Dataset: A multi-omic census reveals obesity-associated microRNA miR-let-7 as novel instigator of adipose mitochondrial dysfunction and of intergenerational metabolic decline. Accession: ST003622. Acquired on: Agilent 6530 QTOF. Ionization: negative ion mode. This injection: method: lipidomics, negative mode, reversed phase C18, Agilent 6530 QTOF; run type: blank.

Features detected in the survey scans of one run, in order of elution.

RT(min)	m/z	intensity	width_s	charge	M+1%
11.96	958.973	1.2e3	80	-	-
11.96	627.221	1.1e3	12	-	-
11.96	200.974	9.3e2	8	-	-
11.96	157.124	9.3e2	3	-	-
11.97	663.034	1.7e3	20	-	-
11.97	297.248	1.2e3	8	-	-
11.97	383.015	1.1e3	12	-	-
11.97	382.141	1.1e3	3	-	-
11.97	947.024	1.0e3	4	-	-
11.97	527.994	9.7e2	13	-	-
11.97	786.010	9.6e2	27	-	-
11.98	505.123	9.3e2	9	-	-
11.98	656.888	1.1e3	40	-	-
11.98	363.253	1.0e3	25	-	-
11.98	274.966	9.2e2	7	-	-
11.99	299.146	1.5e3	7	-	-
11.99	629.022	1.4e3	15	-	-
11.99	636.016	1.2e3	30	-	-
11.99	241.098	1.1e3	26	-	-
12.00	294.185	9.9e2	14	-	-
12.00	568.994	9.5e2	9	-	-
12.01	171.101	1.4e3	11	-	-
12.01	157.126	1.1e3	5	-	-
12.01	465.022	1.1e3	3	-	-
12.01	594.985	9.7e2	6	-	-
12.02	311.169	1.5e3	4	-	-
12.02	421.163	1.3e3	4	-	-
12.02	303.007	1.2e3	9	-	-
12.02	401.136	1.1e3	3	-	-
12.02	182.994	1.0e3	8	-	-
12.02	308.004	1.7e3	15	-	-
12.02	529.036	1.5e3	4	-	-
12.02	560.995	1.4e3	96	-	-
12.02	793.009	1.2e3	33	-	-
12.02	538.028	1.1e3	21	-	-
12.02	373.206	1.1e3	10	-	-
12.02	156.030	9.9e2	16	-	-
12.03	693.014	1.4e3	10	-	-
12.03	454.121	1.2e3	29	-	-
12.03	367.025	1.1e3	4	-	-
12.03	200.976	9.6e2	11	-	-
12.03	1006.976	9.6e2	14	-	-
12.04	151.003	1.7e3	161	-	-
12.04	202.040	1.2e3	4	-	-
12.04	1012.976	1.1e3	17	-	-
12.04	396.993	1.1e3	10	-	-
12.04	359.191	1.0e3	10	-	-
12.04	932.993	9.8e2	21	-	-
12.04	909.008	9.6e2	10	-	-
12.05	311.172	1.7e3	12	-	-
12.05	221.003	1.6e3	4	-	-
12.05	423.134	1.3e3	8	-	-
12.05	169.022	1.1e3	6	-	-
12.05	594.977	9.2e2	4	-	-
12.06	529.011	1.6e3	7	-	-
12.06	352.217	1.4e3	109	-	-
12.06	1018.997	1.2e3	29	-	-
12.06	958.977	1.1e3	15	-	-
12.06	384.179	1.0e3	34	-	-
12.06	182.990	1.0e3	2	-	-
12.06	171.140	9.9e2	12	-	-
12.06	644.973	9.3e2	2	-	-
12.07	239.003	1.5e3	7	-	-
12.07	711.023	1.3e3	12	-	-
12.07	401.131	1.2e3	10	-	-
12.07	775.015	1.0e3	5	-	-
12.07	170.012	1.0e3	12	-	-
12.07	875.011	9.6e2	19	-	-
12.07	930.974	9.5e2	4	-	-
12.07	189.090	9.1e2	17	-	-
12.07	687.006	1.7e3	50	-	-
12.07	337.234	1.6e3	49	-	-
12.07	547.018	1.4e3	95	-	-
12.07	179.061	1.3e3	12	-	-
12.07	353.213	1.0e3	5	-	-
12.07	512.978	1.0e3	12	-	-
12.08	724.999	1.6e3	249	-	-
12.08	745.022	1.5e3	6	-	-
12.08	169.064	1.1e3	4	-	-
12.08	793.015	1.0e3	6	-	-
12.08	1032.989	9.4e2	22	-	-
12.09	568.990	1.4e3	7	-	-
12.09	1062.990	9.4e2	5	-	-
12.09	1073.005	9.2e2	10	-	-
12.10	226.000	1.6e3	20	-	-
12.10	531.011	1.6e3	9	-	-
12.10	808.978	9.7e2	20	-	-
12.10	339.200	9.5e2	8	-	-
12.10	581.396	9.4e2	16	-	-
12.10	939.000	9.2e2	5	-	-
12.11	422.997	1.2e3	33	-	-
12.11	381.167	1.1e3	5	-	-
12.11	381.232	9.5e2	2	-	-
12.12	181.076	1.2e3	4	-	-
12.12	226.984	1.1e3	17	-	-
12.12	117.058	9.5e2	11	-	-
12.12	421.162	1.2e3	4	-	-
12.12	435.171	1.0e3	7	-	-
12.12	396.989	1.0e3	5	-	-
12.12	739.015	9.7e2	14	-	-
